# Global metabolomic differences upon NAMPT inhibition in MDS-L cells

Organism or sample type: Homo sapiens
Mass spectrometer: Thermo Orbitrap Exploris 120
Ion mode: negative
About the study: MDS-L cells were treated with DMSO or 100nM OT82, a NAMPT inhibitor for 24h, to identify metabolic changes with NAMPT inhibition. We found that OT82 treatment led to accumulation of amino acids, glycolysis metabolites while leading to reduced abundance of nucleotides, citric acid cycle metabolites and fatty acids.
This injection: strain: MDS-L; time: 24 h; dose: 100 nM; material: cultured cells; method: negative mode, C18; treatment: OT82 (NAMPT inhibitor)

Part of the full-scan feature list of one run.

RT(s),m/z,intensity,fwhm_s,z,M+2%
33,305.069,2.0e6,4,2,-
33,268.916,6.0e5,1,-,-
34,196.895,5.2e6,2,-,-
34,197.895,5.6e5,3,-,-
34,174.947,5.2e5,5,-,-
34,146.046,6.9e5,1,-,-
35,134.895,2.5e6,2,-,-
35,136.892,9.0e5,2,-,-
35,401.060,7.1e5,4,1,-
35,338.989,5.0e6,5,-,-
35,320.062,1.6e6,4,1,-
35,184.986,8.2e5,4,-,-
36,96.960,6.8e6,2,-,-
36,303.083,2.7e6,4,1,-
36,191.020,1.8e6,2,-,-
36,302.052,6.7e5,5,-,-
36,611.145,1.2e6,6,1,17
36,178.940,1.0e6,2,-,-
36,482.961,9.5e5,3,1,-
36,565.048,4.9e5,6,1,-
36,306.077,4.5e5,1,-,-
36,285.073,8.2e5,4,-,-
36,606.074,7.9e5,6,1,-
37,402.995,8.4e5,5,-,-
37,454.976,4.4e5,4,-,-
37,158.925,4.2e6,3,-,-
37,145.963,3.4e6,1,-,-
37,356.999,2.3e6,4,1,-
37,505.988,1.3e6,2,-,-
37,387.010,8.9e5,4,-,-
37,586.854,8.6e5,3,-,-
37,244.023,6.6e5,3,-,-
37,521.983,5.6e5,3,-,-
37,684.831,5.1e5,3,-,-
37,442.017,4.6e5,3,-,-
38,194.946,1.5e8,4,1,2
38,176.936,1.0e8,4,1,1
38,292.923,3.1e7,4,1,3
38,390.900,5.3e6,3,-,-
38,259.022,4.9e6,5,-,-
38,268.983,2.2e6,4,-,-
38,188.056,1.9e6,4,1,-
38,475.989,1.7e6,2,-,-
38,488.877,1.6e6,2,-,-
38,573.966,1.5e6,2,-,-
38,671.943,7.0e5,2,-,-
38,319.044,5.2e5,5,-,-
38,366.960,5.1e5,4,-,-
38,114.020,4.7e5,4,-,-
38,531.919,4.6e5,3,-,-
38,96.970,2.5e8,4,1,1
38,132.946,5.3e7,3,-,-
38,78.959,3.1e7,4,-,-
38,174.041,2.1e7,4,1,2
38,134.943,1.9e7,3,-,-
38,133.014,1.8e7,4,1,1
38,171.006,7.2e6,4,1,-
38,146.046,5.6e6,3,1,-
38,191.020,3.4e6,2,1,-
38,168.991,2.4e6,4,-,-
38,289.033,2.3e6,5,1,-
38,266.968,2.2e6,4,-,-
38,526.824,1.7e6,1,-,-
38,624.801,1.5e6,2,-,-
38,280.036,1.5e6,2,-,-
38,147.030,1.3e6,4,-,-
38,115.004,1.2e6,4,-,-
38,378.012,9.6e5,2,-,-
38,237.989,9.3e5,2,-,-
38,206.870,9.1e5,1,-,-
38,140.012,8.0e5,3,-,-
38,218.035,8.0e5,1,-,-
38,132.030,7.9e5,3,-,-
38,216.928,1.1e7,1,-,-
38,314.905,1.1e7,1,-,-
38,412.882,6.7e6,2,-,-
38,198.918,3.8e6,1,-,-
38,168.043,9.3e5,2,-,-
38,117.019,8.6e5,2,-,-
38,154.928,2.3e7,1,-,-
38,156.925,8.6e6,1,-,-
38,136.918,1.8e6,1,-,-
38,163.840,6.7e5,2,-,-
38,165.837,6.5e5,2,-,-
38,164.839,4.9e5,1,-,-
38,80.975,4.8e5,6,-,-
39,212.887,1.0e7,1,-,-
39,214.884,6.4e6,1,-,-
39,270.845,4.4e6,1,-,-
39,272.843,4.0e6,1,-,-
39,330.801,3.8e6,1,-,-
39,328.804,2.9e6,1,-,-
39,332.798,1.6e6,1,-,-
39,162.842,7.6e5,1,-,-
39,250.860,7.0e5,1,-,-
39,388.760,2.7e6,1,-,-
39,234.869,2.6e6,2,-,-
39,586.615,2.1e6,1,-,-
39,468.700,1.9e6,2,-,-
39,526.659,1.8e6,2,1,97
39,644.573,1.7e6,1,-,-
39,390.757,1.7e6,1,-,-
39,386.763,1.7e6,1,-,-
39,236.866,1.7e6,2,-,-
39,584.618,1.3e6,1,-,-
39,646.570,1.2e6,1,-,-
39,588.612,1.2e6,1,-,-
39,412.739,1.2e6,2,-,-
39,642.576,1.2e6,1,-,-
39,572.604,1.1e6,1,-,-
39,530.653,1.1e6,1,-,-
39,514.646,1.1e6,1,-,-
39,498.678,9.2e5,1,-,-
39,506.674,9.0e5,1,-,-
39,575.600,8.7e5,1,-,-
39,760.491,8.6e5,1,-,-
39,544.623,8.6e5,1,-,-
39,574.601,7.9e5,1,-,-
39,604.579,7.5e5,1,-,-
39,504.677,6.9e5,1,-,-
39,446.718,6.8e5,1,-,-
39,499.676,6.7e5,1,-,-
39,487.663,6.4e5,1,-,-
39,582.621,6.3e5,1,-,-
39,571.606,6.2e5,1,-,-
39,472.694,6.1e5,1,-,-
39,439.721,6.0e5,1,-,-
39,789.468,5.9e5,1,-,-
39,508.671,5.9e5,1,-,-
39,392.752,5.8e5,2,-,-
39,822.443,5.5e5,1,-,-
39,448.716,5.5e5,1,-,-
39,734.467,4.8e5,1,-,-
39,440.720,4.5e5,1,-,-
39,152.884,1.1e7,2,-,-
39,502.632,5.5e6,1,1,77
39,444.674,4.5e6,2,-,-
39,500.636,4.2e6,2,1,-
39,442.677,3.7e6,2,-,-
39,386.715,3.7e6,2,-,-
39,446.671,3.0e6,1,-,-
39,618.550,2.6e6,1,1,93
39,388.712,2.2e6,2,-,-
39,410.742,2.1e6,2,-,-
39,352.783,1.9e6,2,-,-
39,382.721,1.9e6,2,-,-
39,470.697,1.7e6,2,-,-
39,440.680,1.7e6,2,-,-
39,702.532,1.4e6,1,-,-
39,350.786,1.4e6,2,-,-
39,448.668,1.3e6,1,-,-
39,408.745,1.2e6,2,-,-
39,704.529,1.1e6,1,-,-
39,543.625,1.1e6,1,-,-
39,680.502,1.0e6,1,-,-
39,573.603,1.0e6,1,-,-
39,515.644,9.8e5,1,-,-
39,591.567,9.6e5,1,-,-
39,590.569,9.5e5,1,-,-
39,466.703,9.3e5,1,-,-
39,516.643,9.1e5,1,-,-
39,589.570,9.0e5,1,-,-
39,602.582,8.9e5,1,-,-
39,632.560,8.9e5,1,-,-
39,513.647,8.7e5,1,-,-
39,738.461,8.4e5,1,-,-
39,603.581,8.1e5,1,-,-
39,737.462,8.0e5,1,-,-
39,601.584,7.8e5,1,-,-
39,332.751,7.6e5,1,-,-
39,820.446,7.6e5,1,-,-
39,700.535,7.5e5,1,-,-
39,660.542,7.0e5,1,-,-
39,818.449,7.0e5,1,-,-
39,485.667,6.9e5,1,-,-
39,633.559,6.8e5,1,-,-
39,661.540,6.8e5,1,-,-
39,390.709,6.8e5,1,-,-
39,588.572,6.6e5,1,-,-
39,542.625,6.6e5,1,-,-
39,646.531,6.3e5,1,-,-
39,720.498,6.3e5,1,1,-
39,630.562,6.1e5,1,-,-
39,592.566,6.0e5,1,-,-
39,552.611,6.0e5,1,-,-
39,517.641,5.8e5,1,-,-
39,524.662,5.8e5,1,-,-
39,684.496,5.7e5,1,-,-
39,706.526,5.7e5,1,-,-
39,764.485,5.4e5,1,-,-
39,551.612,5.3e5,1,-,-
39,749.476,5.2e5,1,1,-
39,758.493,5.0e5,1,-,-
39,706.486,4.7e5,1,-,-
39,648.567,4.6e5,1,-,-
39,682.499,4.5e5,1,-,-
39,609.571,4.4e5,1,-,-
40,92.928,1.2e8,2,-,-
40,94.925,7.5e7,2,-,-
40,268.801,3.9e7,1,-,-
40,270.798,2.5e7,1,-,-
40,266.804,2.4e7,1,-,-
40,96.922,1.2e7,2,-,-
40,150.887,1.2e7,1,-,-
40,210.842,1.0e7,2,-,-
40,326.760,9.0e6,2,-,-
40,328.757,8.1e6,1,-,-
40,272.795,8.0e6,1,-,-
40,208.845,7.8e6,2,-,-
40,560.591,6.2e6,1,1,69
40,212.839,4.8e6,2,-,-
40,324.763,4.8e6,1,-,-
40,384.718,4.3e6,2,-,-
40,154.881,4.0e6,2,-,-
40,558.594,3.8e6,1,-,-
40,794.423,3.5e6,1,-,-
40,330.754,3.4e6,1,-,-
40,796.420,3.1e6,1,-,-
40,792.425,2.9e6,1,-,-
40,284.775,2.7e6,1,-,-
40,564.585,2.6e6,1,-,-
40,286.772,2.1e6,1,-,-
40,506.627,2.1e6,2,-,-
40,292.827,1.8e6,2,-,-
40,282.778,1.8e6,1,-,-
40,676.508,1.7e6,1,1,110
40,812.394,1.6e6,1,-,-
40,622.544,1.6e6,1,-,-
40,578.562,1.5e6,1,-,-
40,294.824,1.5e6,2,-,-
40,798.416,1.4e6,1,-,-
40,576.565,1.4e6,1,-,-
40,649.526,1.4e6,1,1,38
40,616.553,1.4e6,1,-,-
40,498.638,1.3e6,1,-,-
40,556.597,1.3e6,1,-,-
40,518.606,1.3e6,1,-,-
40,214.836,1.3e6,1,-,-
40,790.429,1.3e6,1,-,-
40,274.792,1.2e6,1,-,-
40,648.528,1.2e6,1,-,-
40,647.529,1.2e6,1,-,-
40,800.414,1.1e6,1,-,-
40,342.733,1.1e6,1,-,-
40,460.648,1.1e6,1,-,-
40,808.400,1.0e6,1,-,-
40,108.902,1.0e6,2,-,-
40,617.551,9.1e5,1,-,-
40,566.582,8.9e5,1,-,-
40,458.651,8.9e5,1,-,-
40,574.568,8.8e5,1,-,-
40,624.541,8.7e5,1,-,-
40,344.731,8.5e5,1,-,-
40,462.645,8.2e5,1,-,-
40,520.604,8.0e5,1,-,-
40,354.780,7.7e5,2,-,-
40,516.609,7.6e5,1,-,-
40,736.464,7.6e5,1,-,-
40,402.689,7.3e5,1,-,-
40,508.624,6.5e5,1,-,-
40,288.769,6.5e5,1,-,-
40,674.511,6.4e5,1,-,-
40,625.538,6.4e5,1,-,-
40,110.899,6.2e5,2,-,-
40,718.501,5.8e5,1,-,-
40,581.590,5.5e5,1,-,-
40,628.534,5.5e5,1,-,-
40,296.822,5.2e5,2,-,-
40,735.466,5.2e5,1,-,-
40,224.819,4.6e5,1,-,-
40,910.340,4.6e5,1,-,-
40,338.785,1.2e6,1,-,-
40,568.623,1.1e6,1,-,-
40,510.665,1.0e6,1,-,-
40,450.710,5.7e5,2,-,-
40,380.740,5.0e5,1,-,-
40,292.845,8.7e6,1,-,-
40,278.830,6.7e6,1,-,-
40,290.848,6.4e6,1,-,-
40,276.833,5.4e6,1,-,-
40,89.024,4.6e6,2,-,-
40,294.842,3.7e6,1,-,-
40,234.887,3.5e6,1,-,-
40,232.890,3.4e6,1,-,-
40,374.848,3.3e6,1,-,-
40,280.827,3.2e6,1,-,-
40,220.871,2.8e6,1,-,-
40,218.874,2.7e6,1,-,-
40,372.851,2.4e6,1,-,-
40,360.833,2.3e6,1,-,-
40,350.804,2.1e6,1,-,-
40,286.862,1.9e6,1,-,-
40,288.859,1.6e6,1,-,-
40,376.845,1.5e6,1,-,-
40,348.807,1.4e6,1,-,-
40,358.836,1.4e6,1,-,-
40,336.788,1.3e6,1,-,-
40,146.983,1.3e6,1,-,-
40,352.801,1.3e6,1,-,-
40,490.766,1.1e6,1,-,-
40,334.791,1.0e6,1,-,-
40,432.807,1.0e6,1,-,-
40,236.884,9.5e5,1,-,-
40,160.915,8.2e5,1,-,-
40,306.077,7.2e5,1,-,-
40,162.913,6.3e5,1,-,-
40,176.928,5.6e5,1,-,-
40,362.812,5.1e5,1,-,-
40,116.973,3.5e7,6,-,-
40,102.957,1.7e7,3,-,-
40,118.970,1.1e7,6,1,-
40,215.033,9.6e6,2,1,32
40,104.954,5.7e6,3,-,-
40,316.890,5.2e6,1,-,-
40,314.893,5.2e6,1,-,-
40,302.874,4.4e6,1,-,-
40,256.934,4.2e6,2,-,-
40,300.877,3.9e6,1,-,-
40,398.893,3.4e6,1,-,-
40,258.931,2.9e6,2,-,-
40,396.896,2.7e6,1,-,-
40,382.880,2.6e6,1,-,-
40,242.918,2.5e6,2,-,-
40,384.877,2.3e6,1,-,-
40,244.916,2.0e6,1,-,-
40,318.887,1.6e6,1,-,-
40,312.903,1.3e6,1,-,-
40,304.871,1.3e6,1,-,-
40,480.896,1.3e6,2,-,-
40,217.048,1.2e6,1,-,-
40,228.903,1.0e6,1,-,-
40,174.931,1.0e6,1,-,-
40,464.883,9.3e5,2,-,-
40,524.839,9.3e5,1,-,-
40,400.890,8.9e5,1,-,-
40,538.855,8.8e5,2,-,-
40,370.862,8.8e5,1,-,-
40,316.872,8.7e5,2,-,-
40,664.800,8.1e5,1,-,-
40,368.865,8.0e5,1,-,-
40,318.869,7.6e5,1,-,-
40,302.856,7.3e5,2,-,-
40,522.842,7.1e5,1,-,-
40,678.816,6.6e5,1,-,-
40,230.900,6.3e5,1,-,-
40,450.868,6.0e5,1,-,-
40,536.857,5.7e5,1,-,-
40,596.813,5.6e5,2,-,-
40,540.852,5.1e5,1,-,-
40,468.877,5.1e5,2,-,-
40,186.957,5.0e5,4,-,-
40,260.928,4.9e5,2,-,-
40,414.867,4.7e5,2,-,-
41,338.937,6.6e6,3,1,60
41,266.963,4.6e6,5,-,-
41,324.922,4.4e6,2,-,-
41,420.940,3.8e6,5,1,62
41,326.919,3.1e6,2,-,-
41,406.925,3.0e6,3,-,-
41,334.951,2.4e6,4,-,-
41,408.922,2.1e6,3,-,-
41,310.906,2.0e6,1,-,-
41,252.947,1.5e6,3,-,-
41,392.909,1.3e6,2,-,-
41,244.898,1.3e6,3,-,-
41,184.960,1.2e6,4,-,-
41,478.899,1.1e6,2,-,-
41,560.902,9.9e5,2,-,-
41,474.912,9.6e5,2,-,-
41,394.906,9.5e5,2,-,-
41,466.880,9.4e5,2,-,-
41,548.884,8.8e5,2,-,-
41,546.886,8.6e5,2,-,-
41,398.875,6.8e5,2,-,-
41,342.931,6.1e5,4,-,-
41,620.857,5.6e5,2,-,-
41,630.887,5.4e5,2,-,-
41,340.895,5.2e5,1,-,-
41,688.845,5.1e5,2,-,-
41,476.909,5.0e5,2,-,-
41,534.868,5.0e5,2,-,-
41,606.842,5.0e5,2,-,-
41,312.885,5.0e5,2,-,-
41,254.944,4.7e5,2,-,-
41,424.934,4.5e5,4,-,-
41,276.992,3.0e6,10,-,-
41,344.979,9.0e5,3,-,-
41,586.943,7.5e5,6,-,-
41,336.948,7.5e5,4,-,-
41,562.899,7.3e5,2,-,-
41,556.915,6.4e5,3,-,-
41,384.859,5.9e5,2,-,-
41,642.905,5.8e5,5,-,-
41,628.890,5.5e5,2,-,-
41,644.902,5.4e5,4,-,-
41,260.910,4.8e5,4,-,-
41,402.938,4.7e5,3,-,-
41,436.914,4.6e5,4,-,-
41,702.861,4.6e5,3,-,-
41,112.986,6.1e6,4,-,-
